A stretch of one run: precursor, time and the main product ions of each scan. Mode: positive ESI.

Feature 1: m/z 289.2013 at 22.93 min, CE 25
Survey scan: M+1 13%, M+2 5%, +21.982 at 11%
[70.0016, 29] [78.9167, 35] [81.9863, 35] [106.0865, 36] [115.0257, 28] [125.8666, 33] [150.9304, 35] [150.9403, 45] [171.1394, 35] [194.9411, 36] [202.0777, 100] [226.9948, 31] [227.2002, 42]

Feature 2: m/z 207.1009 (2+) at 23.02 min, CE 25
[84.9598, 4] [115.9640, 100] [116.0528, 3] [116.9719, 5] [125.9866, 2] [133.9746, 22] [148.0869, 3] [150.9300, 3] [156.9907, 9] [165.1134, 12] [165.9822, 3] [165.9909, 24] [184.0015, 20] [202.0777, 7]

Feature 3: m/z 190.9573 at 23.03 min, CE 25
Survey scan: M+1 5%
[59.0492, 8] [106.9045, 2] [108.9042, 100] [121.0283, 2] [149.0231, 12] [149.9306, 50] [167.0555, 7] [167.9413, 11] [169.0345, 4] [190.9573, 7]

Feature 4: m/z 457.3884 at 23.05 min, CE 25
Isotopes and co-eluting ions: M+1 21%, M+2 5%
[75.0200, 28] [88.0757, 73] [97.0562, 29] [125.0962, 31] [171.0144, 50] [202.0777, 100] [332.9940, 29]

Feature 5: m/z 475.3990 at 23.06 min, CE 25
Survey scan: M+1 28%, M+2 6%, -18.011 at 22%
[155.0190, 14] [171.0139, 94] [172.0137, 5] [178.0350, 4] [194.0299, 19] [223.1179, 7] [239.1129, 33] [240.1137, 3] [262.1288, 6] [391.3057, 13] [407.3004, 5] [414.3219, 3] [457.3896, 3] [475.3996, 100]

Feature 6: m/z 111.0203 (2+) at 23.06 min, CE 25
[69.0448, 58] [87.0040, 60] [96.0093, 25] [97.0095, 100] [98.5120, 61] [99.5122, 44] [100.0110, 23] [106.0148, 26] [108.5175, 68] [111.0201, 53] [113.9636, 43] [115.9640, 45] [131.9742, 36] [133.9746, 31]

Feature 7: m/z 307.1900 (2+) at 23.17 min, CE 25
[80.7111, 17] [171.0140, 100] [172.0141, 20] [173.5484, 44] [194.0298, 36] [202.0777, 55] [231.1026, 17] [239.1131, 77] [262.1310, 18] [310.9764, 19] [360.0717, 18] [416.6654, 16] [419.1071, 16] [513.1695, 18]

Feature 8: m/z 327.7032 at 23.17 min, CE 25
[71.0858, 3] [77.0054, 3] [89.0596, 5] [95.0159, 9] [98.9841, 100] [133.0859, 3] [150.9373, 3] [174.9921, 28] [202.0777, 6] [251.0003, 12] [263.8909, 3] [283.1752, 5] [284.1746, 3] [295.6808, 2]

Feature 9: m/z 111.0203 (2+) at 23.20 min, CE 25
[69.0448, 66] [87.0041, 49] [96.0093, 30] [97.0095, 100] [98.5120, 78] [99.5121, 41] [100.0111, 22] [106.0148, 35] [108.5175, 77] [111.0202, 57] [113.9636, 46] [115.9640, 48] [131.9741, 35] [133.9746, 39]

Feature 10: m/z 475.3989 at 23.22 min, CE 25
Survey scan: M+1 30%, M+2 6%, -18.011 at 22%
[155.0190, 15] [171.0139, 100] [172.0135, 7] [178.0351, 5] [194.0299, 21] [223.1180, 8] [239.1129, 40] [240.1138, 5] [262.1288, 9] [391.3059, 17] [392.3088, 4] [407.3007, 5] [414.3218, 2] [475.3996, 38]

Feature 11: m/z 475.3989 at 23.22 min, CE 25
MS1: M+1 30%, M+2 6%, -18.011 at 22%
[153.0033, 26] [155.0191, 20] [171.0139, 100] [172.0136, 18] [173.0107, 7] [221.1024, 12] [223.1180, 8] [239.1130, 27] [240.1134, 6] [391.3053, 11] [392.3073, 11] [457.3893, 11] [458.3918, 11] [475.3994, 76]

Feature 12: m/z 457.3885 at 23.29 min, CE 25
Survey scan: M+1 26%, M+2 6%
[71.0968, 28] [88.0760, 60] [171.0133, 83] [202.0777, 100] [222.8168, 32] [239.1132, 34] [258.9221, 26] [259.7289, 30] [267.8896, 29] [296.2340, 31] [316.0809, 28] [317.8933, 31] [421.7935, 31]

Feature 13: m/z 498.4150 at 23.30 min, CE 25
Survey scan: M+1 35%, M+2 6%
[137.0085, 3] [153.0034, 22] [155.0190, 14] [171.0139, 74] [172.0137, 4] [221.1024, 12] [223.1181, 7] [239.1129, 22] [391.3056, 15] [392.3080, 3] [457.3891, 15] [458.3912, 5] [475.3991, 100] [476.4016, 32]

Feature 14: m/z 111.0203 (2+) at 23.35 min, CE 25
[69.0448, 33] [77.9988, 17] [87.0041, 54] [88.0043, 100] [88.5032, 21] [97.0095, 29] [98.5120, 17] [99.5122, 42] [111.0203, 7] [113.9637, 42] [115.9640, 41] [116.9718, 12] [131.9743, 16] [133.9746, 22]

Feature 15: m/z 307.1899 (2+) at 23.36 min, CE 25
[79.2873, 22] [83.3456, 28] [83.4342, 23] [85.8099, 22] [133.8691, 22] [153.0035, 26] [171.0140, 100] [173.5450, 63] [197.5619, 22] [202.0777, 67] [221.1024, 44] [239.1125, 57] [276.9958, 22] [289.2030, 30]

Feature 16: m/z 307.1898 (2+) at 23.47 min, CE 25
[77.7265, 20] [80.4518, 19] [98.6391, 19] [124.6045, 22] [151.0964, 27] [158.6724, 18] [171.0140, 100] [173.5448, 32] [194.0297, 18] [202.0777, 68] [223.1184, 24] [239.1131, 91] [262.1288, 19] [311.3486, 18]

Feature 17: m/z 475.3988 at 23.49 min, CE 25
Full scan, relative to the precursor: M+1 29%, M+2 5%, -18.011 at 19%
[155.0190, 14] [171.0139, 85] [172.0138, 6] [178.0351, 4] [194.0300, 17] [223.1181, 8] [239.1130, 31] [240.1140, 4] [262.1289, 6] [391.3058, 14] [392.3083, 3] [407.3008, 5] [457.3891, 3] [475.3996, 100]

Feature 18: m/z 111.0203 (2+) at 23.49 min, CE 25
[69.0448, 35] [77.9988, 11] [87.0040, 53] [88.0042, 100] [88.5032, 16] [97.0095, 27] [98.5120, 24] [99.5121, 39] [113.9636, 33] [115.9640, 35] [116.9719, 10] [131.9742, 12] [133.9746, 16] [202.0777, 7]

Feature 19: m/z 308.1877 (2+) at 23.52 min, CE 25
[89.0600, 29] [98.8367, 19] [138.7453, 20] [151.0963, 100] [171.0140, 70] [173.5439, 21] [185.4030, 18] [189.5385, 17] [202.0777, 51] [239.1131, 48] [291.2542, 23] [301.7602, 17] [453.0796, 18] [565.0958, 17]

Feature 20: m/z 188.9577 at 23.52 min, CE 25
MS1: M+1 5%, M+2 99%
[106.9045, 100] [147.9309, 47] [150.9330, 2] [165.9415, 9]

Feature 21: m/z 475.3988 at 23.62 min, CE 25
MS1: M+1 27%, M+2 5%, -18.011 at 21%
[153.0034, 20] [155.0190, 13] [171.0139, 75] [172.0136, 6] [194.0299, 4] [221.1024, 13] [223.1181, 8] [239.1129, 26] [391.3057, 18] [392.3078, 3] [407.3008, 4] [457.3891, 15] [458.3920, 5] [475.3996, 100]

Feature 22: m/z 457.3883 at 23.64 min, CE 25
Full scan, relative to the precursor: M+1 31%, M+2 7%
[67.0911, 26] [82.1080, 32] [88.0757, 71] [139.9187, 31] [171.0142, 72] [184.8640, 30] [202.0777, 100]

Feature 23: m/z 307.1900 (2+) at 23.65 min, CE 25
[150.9381, 28] [153.0034, 58] [155.0113, 22] [163.0122, 23] [171.0138, 100] [173.5444, 29] [202.0777, 67] [221.1027, 43] [223.1175, 22] [234.0427, 21] [239.1130, 59] [251.4459, 22] [289.2001, 45] [299.6770, 22]

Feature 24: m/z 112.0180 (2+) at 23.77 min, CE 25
[88.5033, 30] [97.0095, 100] [98.0072, 71] [99.5122, 49] [100.0110, 25] [100.5099, 28] [108.5175, 74] [109.5152, 55] [112.0179, 34] [115.9640, 50] [117.9594, 35] [133.9746, 36] [135.9701, 23] [202.0777, 24]

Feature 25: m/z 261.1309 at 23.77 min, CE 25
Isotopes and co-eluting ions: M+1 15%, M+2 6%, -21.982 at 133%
[56.0504, 4] [57.0699, 4] [78.9224, 4] [101.0599, 6] [111.0441, 5] [129.0546, 8] [130.0577, 6] [147.0650, 5] [150.9329, 5] [150.9391, 5] [169.0347, 4] [171.0138, 13] [202.0777, 13] [261.1310, 100]

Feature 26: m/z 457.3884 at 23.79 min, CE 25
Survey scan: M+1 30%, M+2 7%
[73.9928, 30] [88.0757, 65] [102.9161, 29] [150.9223, 41] [150.9341, 50] [150.9461, 32] [171.0141, 60] [175.0736, 31] [177.1462, 33] [202.0777, 100] [214.1757, 33] [265.2432, 28] [370.9174, 28]

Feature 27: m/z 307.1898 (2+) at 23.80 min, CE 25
[76.3307, 21] [149.9760, 21] [150.9397, 22] [153.0032, 41] [155.0186, 21] [171.0141, 100] [173.5438, 30] [202.0777, 62] [221.1022, 23] [239.1129, 76] [289.2018, 50] [337.5944, 25] [512.3824, 21] [609.5081, 21]

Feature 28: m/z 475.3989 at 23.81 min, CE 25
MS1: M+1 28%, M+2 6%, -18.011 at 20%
[155.0190, 9] [171.0139, 63] [172.0137, 4] [178.0349, 2] [194.0300, 11] [223.1180, 4] [239.1129, 24] [240.1140, 2] [262.1289, 6] [391.3055, 12] [407.3006, 3] [414.3212, 2] [457.3897, 4] [475.3996, 100]

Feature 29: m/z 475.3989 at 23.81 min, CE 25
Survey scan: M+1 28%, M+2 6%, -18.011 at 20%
[153.0033, 27] [155.0190, 18] [171.0139, 100] [172.0136, 17] [173.0108, 8] [221.1024, 12] [223.1182, 8] [239.1129, 25] [240.1142, 8] [391.3055, 14] [392.3077, 10] [457.3888, 9] [458.3912, 12] [475.3994, 65]

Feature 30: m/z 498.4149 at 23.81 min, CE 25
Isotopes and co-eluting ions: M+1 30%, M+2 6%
[137.0085, 4] [153.0034, 27] [155.0190, 16] [171.0139, 90] [172.0136, 5] [221.1024, 12] [223.1180, 8] [239.1129, 26] [391.3055, 17] [392.3076, 4] [457.3891, 15] [458.3913, 5] [475.3994, 100] [476.4017, 33]

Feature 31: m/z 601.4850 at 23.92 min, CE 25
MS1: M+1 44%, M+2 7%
[197.0117, 8] [202.0777, 8] [213.0066, 19] [214.9859, 15] [229.0014, 45] [230.0014, 5] [232.9969, 10] [236.0226, 6] [247.0120, 19] [252.0171, 11] [267.0900, 10] [281.1050, 15] [283.0847, 9] [601.4851, 100]

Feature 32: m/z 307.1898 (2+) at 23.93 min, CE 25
[117.8168, 14] [137.4195, 14] [157.5294, 17] [171.0139, 100] [173.5435, 21] [186.6845, 16] [189.8302, 15] [194.0296, 19] [202.0777, 44] [209.8233, 16] [239.1131, 66] [263.0241, 14] [336.8961, 14] [377.8601, 16]

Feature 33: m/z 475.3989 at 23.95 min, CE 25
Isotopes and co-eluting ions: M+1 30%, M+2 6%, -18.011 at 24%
[155.0190, 14] [171.0139, 81] [172.0136, 5] [194.0299, 16] [223.1180, 6] [239.1129, 32] [240.1140, 3] [262.1290, 6] [391.3057, 14] [392.3083, 3] [407.3007, 5] [414.3219, 3] [457.3908, 3] [475.3994, 100]

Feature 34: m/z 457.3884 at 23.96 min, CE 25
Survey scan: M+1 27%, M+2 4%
[123.9287, 36] [150.9288, 37] [150.9351, 47] [150.9526, 34] [171.0140, 74] [195.2032, 28] [202.0777, 100] [349.2874, 30]

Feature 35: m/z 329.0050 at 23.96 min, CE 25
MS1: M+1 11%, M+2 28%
[95.0159, 5] [98.9841, 100] [153.0033, 8] [171.0139, 28] [174.9920, 22] [176.9892, 8] [202.0777, 7] [221.1027, 9] [223.1179, 5] [239.1128, 14] [251.0002, 4] [252.9976, 7] [289.2020, 4] [307.2124, 19]

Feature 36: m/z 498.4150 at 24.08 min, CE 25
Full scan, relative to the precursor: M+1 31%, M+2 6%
[155.0190, 13] [171.0139, 79] [172.0137, 5] [178.0350, 4] [194.0299, 17] [223.1180, 6] [239.1129, 29] [262.1288, 7] [391.3055, 14] [392.3081, 4] [407.3004, 5] [475.3993, 100] [476.4016, 32] [498.4153, 4]

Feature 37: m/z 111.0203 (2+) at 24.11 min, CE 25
[69.0448, 81] [87.0041, 46] [96.0094, 22] [97.0095, 100] [98.5120, 50] [99.5122, 64] [106.0148, 37] [108.5175, 97] [111.0203, 66] [113.9636, 45] [115.9640, 64] [116.9718, 20] [131.9742, 29] [133.9746, 36]

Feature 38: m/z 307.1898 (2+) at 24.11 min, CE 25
[117.7986, 23] [153.0034, 28] [163.5241, 23] [171.0138, 100] [202.0777, 71] [221.1020, 35] [239.1128, 68] [249.4688, 22] [250.6042, 22] [289.2017, 32] [304.7650, 24] [326.1608, 22] [456.6905, 27] [486.3835, 22]

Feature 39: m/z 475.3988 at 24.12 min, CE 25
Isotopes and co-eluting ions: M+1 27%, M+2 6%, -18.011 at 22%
[153.0034, 4] [155.0190, 18] [171.0139, 100] [172.0135, 6] [178.0349, 4] [194.0299, 20] [223.1180, 7] [239.1128, 36] [240.1139, 3] [262.1289, 8] [391.3057, 12] [392.3074, 3] [407.3003, 5] [475.3996, 33]

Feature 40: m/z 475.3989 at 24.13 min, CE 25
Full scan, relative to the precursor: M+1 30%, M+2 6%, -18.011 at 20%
[155.0191, 13] [156.0186, 4] [171.0139, 100] [172.0136, 18] [173.0108, 9] [178.0351, 5] [194.0299, 20] [223.1180, 5] [239.1129, 29] [240.1144, 8] [262.1289, 7] [391.3055, 10] [392.3081, 9] [475.3994, 59]

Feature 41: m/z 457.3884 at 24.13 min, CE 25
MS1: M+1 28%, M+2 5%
[88.0758, 46] [101.0242, 29] [131.1665, 28] [171.0142, 67] [202.0777, 100] [265.2751, 36]

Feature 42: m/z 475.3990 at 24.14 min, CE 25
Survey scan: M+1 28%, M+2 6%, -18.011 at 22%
[155.0188, 17] [171.0139, 100] [172.0135, 41] [173.0108, 61] [194.0298, 20] [195.0297, 15] [196.0268, 9] [202.0777, 15] [239.1131, 22] [240.1146, 20] [241.1101, 19] [392.3085, 20] [393.3032, 14] [409.3029, 7]

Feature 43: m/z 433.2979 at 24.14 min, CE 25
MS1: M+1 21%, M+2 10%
[202.0777, 2] [213.0065, 3] [229.0015, 8] [281.1061, 2] [283.0841, 2] [393.2974, 100] [433.2981, 17]

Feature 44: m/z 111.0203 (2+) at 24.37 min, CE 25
[69.0448, 75] [87.0041, 47] [96.0093, 21] [97.0095, 100] [98.5120, 56] [99.5122, 40] [100.0111, 19] [106.0147, 22] [108.5175, 81] [111.0202, 55] [113.9636, 32] [115.9639, 53] [131.9742, 28] [133.9746, 25]

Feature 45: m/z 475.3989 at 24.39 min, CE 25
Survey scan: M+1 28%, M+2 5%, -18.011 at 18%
[153.0033, 3] [155.0190, 15] [171.0139, 100] [172.0136, 7] [178.0349, 5] [194.0300, 21] [223.1181, 7] [239.1129, 37] [240.1143, 4] [262.1289, 8] [391.3058, 13] [392.3081, 4] [407.3008, 5] [475.4000, 29]

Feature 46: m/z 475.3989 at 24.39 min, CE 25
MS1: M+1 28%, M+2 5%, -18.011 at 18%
[153.0034, 30] [155.0190, 19] [171.0140, 100] [172.0136, 17] [173.0108, 10] [221.1024, 12] [223.1179, 7] [239.1130, 23] [240.1144, 7] [391.3056, 12] [392.3083, 8] [457.3893, 9] [458.3918, 10] [475.3997, 53]

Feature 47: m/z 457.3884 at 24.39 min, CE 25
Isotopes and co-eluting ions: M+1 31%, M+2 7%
[88.0757, 64] [89.9102, 30] [105.1049, 35] [107.1398, 29] [132.8904, 30] [150.9354, 39] [171.0139, 97] [202.0777, 100] [438.8386, 34]

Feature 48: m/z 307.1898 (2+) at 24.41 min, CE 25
[106.4287, 18] [151.8319, 21] [153.0030, 41] [155.0187, 22] [163.0393, 20] [171.0140, 100] [171.8312, 20] [173.5457, 22] [202.0777, 59] [221.1026, 24] [239.1127, 53] [289.2008, 24] [429.7078, 18] [504.3760, 21]

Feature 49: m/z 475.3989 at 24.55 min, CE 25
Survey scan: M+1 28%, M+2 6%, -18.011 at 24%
[155.0190, 10] [171.0139, 61] [172.0138, 4] [194.0299, 14] [223.1180, 4] [239.1129, 24] [240.1142, 3] [262.1289, 6] [391.3058, 12] [392.3081, 3] [407.3005, 4] [414.3216, 3] [457.3895, 4] [475.3995, 100]

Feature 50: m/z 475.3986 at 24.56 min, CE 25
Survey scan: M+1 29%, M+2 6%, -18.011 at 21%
[153.0034, 4] [155.0190, 16] [171.0139, 100] [172.0136, 16] [173.0107, 8] [194.0300, 21] [223.1182, 5] [239.1129, 29] [240.1144, 10] [262.1289, 8] [391.3056, 11] [392.3083, 9] [407.3005, 5] [475.3997, 72]

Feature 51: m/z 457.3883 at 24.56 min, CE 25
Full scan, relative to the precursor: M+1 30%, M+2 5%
[71.0563, 32] [82.9006, 31] [88.0757, 65] [131.1160, 35] [171.0138, 54] [202.0777, 100]

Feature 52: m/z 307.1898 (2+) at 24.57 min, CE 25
[150.9641, 28] [153.0028, 27] [171.0140, 100] [173.5448, 29] [189.5616, 25] [202.0777, 74] [221.1028, 33] [239.1128, 83] [253.7273, 23] [289.2008, 37] [307.1921, 27] [358.4039, 24] [430.7391, 24] [430.9981, 25]

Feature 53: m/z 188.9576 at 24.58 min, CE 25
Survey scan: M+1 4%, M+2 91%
[106.9045, 100] [147.9309, 56] [165.9415, 10]

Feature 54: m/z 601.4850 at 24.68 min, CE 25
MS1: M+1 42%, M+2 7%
[197.0114, 24] [202.0777, 17] [213.0066, 33] [214.9859, 25] [229.0016, 100] [230.0015, 26] [232.9964, 17] [247.0120, 34] [252.0176, 14] [267.0901, 19] [281.1058, 22] [283.0846, 11] [297.1007, 12] [601.4871, 99]

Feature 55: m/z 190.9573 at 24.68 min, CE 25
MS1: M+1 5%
[57.0699, 2] [59.0492, 8] [108.9042, 100] [121.0280, 3] [149.0232, 26] [149.9306, 53] [150.0265, 3] [167.0555, 4] [167.9413, 10] [169.0347, 3] [190.9572, 3]

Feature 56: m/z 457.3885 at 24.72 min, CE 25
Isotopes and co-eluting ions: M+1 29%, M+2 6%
[88.0757, 72] [88.1120, 29] [112.9283, 33] [124.0264, 31] [171.0141, 66] [202.0777, 100] [233.1371, 30] [244.9545, 33] [343.7727, 35]

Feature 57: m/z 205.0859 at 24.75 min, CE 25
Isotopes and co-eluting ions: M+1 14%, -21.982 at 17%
[60.0166, 8] [69.9085, 9] [90.9924, 8] [113.9636, 32] [131.9744, 17] [149.0232, 80] [154.8517, 9] [154.9899, 12] [163.9841, 100] [202.0777, 30]

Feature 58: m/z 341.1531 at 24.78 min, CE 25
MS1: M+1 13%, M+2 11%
[118.9674, 22] [175.0058, 23] [176.9850, 26] [191.0013, 21] [202.0777, 58] [216.0330, 19] [277.1107, 53] [283.9601, 18] [295.1211, 28] [300.1276, 20] [301.1413, 40] [317.1451, 18] [318.1375, 100] [341.1536, 23]

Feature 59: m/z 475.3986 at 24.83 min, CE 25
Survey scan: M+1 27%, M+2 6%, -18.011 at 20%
[155.0190, 12] [171.0139, 74] [172.0137, 5] [178.0350, 3] [194.0300, 16] [223.1180, 5] [239.1129, 26] [262.1289, 6] [391.3057, 12] [392.3078, 3] [407.3004, 4] [414.3216, 3] [457.3895, 4] [475.3994, 100]

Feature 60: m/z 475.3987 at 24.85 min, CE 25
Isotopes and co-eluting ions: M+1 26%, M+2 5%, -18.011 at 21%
[155.0190, 14] [171.0139, 100] [172.0137, 16] [173.0108, 7] [194.0299, 21] [195.0302, 4] [223.1182, 6] [239.1129, 33] [240.1146, 11] [241.1102, 4] [262.1291, 7] [391.3057, 10] [392.3081, 10] [475.3998, 89]

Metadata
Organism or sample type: Homo sapiens
Instrument: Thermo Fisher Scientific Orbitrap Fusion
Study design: The study asks whether maternal vitamin D status relates to neuroactive metabolites in breast milk and in the stool of breastfed infants. Three mother-infant dyads with sufficient and three with deficient maternal serum vitamin D were compared by untargeted LC-MS/MS of milk and stool.
Run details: extract: methanol; clinical group: maternal vitamin D sufficient (25-D >45 ng/mL); material: breast milk; sample source: Maternal Breast Milk MS Ionization; vitamin d status: High
Data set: Maternal Vitamin D Status Influences Neuroactive Metabolites in Breast Milk and Shapes the Infant Gut Metabolome
Accession: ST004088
